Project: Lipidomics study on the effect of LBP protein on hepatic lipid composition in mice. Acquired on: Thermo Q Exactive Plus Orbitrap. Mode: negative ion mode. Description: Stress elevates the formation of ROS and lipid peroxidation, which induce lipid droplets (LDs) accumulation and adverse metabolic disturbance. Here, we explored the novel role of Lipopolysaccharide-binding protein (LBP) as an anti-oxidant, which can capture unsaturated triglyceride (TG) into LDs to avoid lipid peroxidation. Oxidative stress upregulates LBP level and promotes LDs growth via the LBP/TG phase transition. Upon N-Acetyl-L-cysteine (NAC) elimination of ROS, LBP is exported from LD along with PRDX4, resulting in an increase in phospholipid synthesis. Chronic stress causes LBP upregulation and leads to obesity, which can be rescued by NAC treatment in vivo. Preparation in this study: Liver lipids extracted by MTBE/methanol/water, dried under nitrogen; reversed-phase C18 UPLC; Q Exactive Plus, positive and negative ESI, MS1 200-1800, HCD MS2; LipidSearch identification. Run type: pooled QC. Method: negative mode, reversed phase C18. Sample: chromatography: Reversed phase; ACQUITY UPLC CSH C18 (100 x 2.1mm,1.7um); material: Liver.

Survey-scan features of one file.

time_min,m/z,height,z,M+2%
10.87,225.023,1.7e5,-,-
10.87,669.456,1.7e5,1,-
10.87,241.055,1.6e5,-,-
10.87,653.461,1.5e5,-,-
10.87,829.574,1.4e5,-,-
10.87,660.553,1.2e5,-,-
10.87,970.496,1.0e5,1,-
10.87,1481.885,9.9e4,-,-
10.87,559.470,9.6e4,-,-
10.87,894.541,9.1e4,-,-
10.87,299.917,8.9e4,-,-
10.87,896.495,8.1e4,-,-
10.89,818.565,5.9e5,1,-
10.89,796.582,3.0e5,1,-
10.89,898.573,2.8e5,1,-
10.89,394.888,2.6e5,-,-
10.89,248.959,2.5e5,-,-
10.89,872.557,2.2e5,1,-
10.89,378.916,1.4e5,-,-
10.89,685.502,1.3e5,-,-
10.89,326.901,1.3e5,-,-
10.89,384.933,1.2e5,-,-
10.89,333.133,1.0e5,-,-
10.89,367.904,1.0e5,-,-
10.89,226.964,9.4e4,-,-
10.89,870.543,8.9e4,-,-
10.89,728.510,8.6e4,-,-
10.89,966.562,8.2e4,1,-
10.89,807.581,7.2e4,-,-
10.89,402.882,7.1e4,-,-
10.92,844.544,6.1e5,1,25
10.92,816.607,5.3e5,-,-
10.92,710.455,5.0e5,1,-
10.92,916.525,4.8e5,1,20
10.92,618.520,3.7e5,1,39
10.92,862.603,3.6e5,1,-
10.92,701.487,3.4e5,1,31
10.92,866.624,3.2e5,1,-
10.92,866.582,2.2e5,1,-
10.92,316.946,2.1e5,-,-
